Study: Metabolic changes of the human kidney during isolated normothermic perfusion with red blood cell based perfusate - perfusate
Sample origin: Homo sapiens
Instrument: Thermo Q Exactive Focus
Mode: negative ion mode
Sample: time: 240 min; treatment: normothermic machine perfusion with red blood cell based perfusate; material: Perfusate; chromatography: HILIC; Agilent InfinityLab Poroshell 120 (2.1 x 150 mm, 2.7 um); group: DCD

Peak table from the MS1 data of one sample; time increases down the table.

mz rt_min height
100.010 13.77 3.5e4
174.895 13.78 2.6e5
200.953 13.78 1.1e5
78.958 13.79 2.5e5
76.979 13.79 4.0e4
125.900 13.80 4.6e4
76.979 13.80 3.2e4
201.413 13.81 3.2e4
332.909 13.81 1.1e5
138.020 13.83 6.5e4
174.907 13.86 4.8e4
96.977 13.87 6.8e4
111.009 13.87 5.8e4
221.066 13.88 8.5e4
78.958 13.89 2.5e5
156.895 13.89 3.2e4
140.973 13.90 3.6e4
174.900 13.91 6.0e4
78.958 13.92 2.6e5
175.016 13.92 1.6e5
175.022 13.92 6.6e4
256.939 13.92 3.1e4
76.970 13.95 5.2e4
173.958 13.95 3.3e4
76.979 13.96 2.9e4
174.894 13.97 2.3e5
175.016 13.97 1.6e5
172.088 13.97 2.9e4
78.958 13.98 2.3e5
76.970 13.98 6.2e4
191.055 13.98 3.0e4
80.975 14.00 1.6e5
175.005 14.00 4.9e4
141.062 14.01 3.9e4
140.973 14.01 3.0e4
125.900 14.04 4.7e4
122.033 14.04 3.6e4
175.019 14.05 2.4e5
98.967 14.06 4.1e4
78.958 14.07 2.5e5
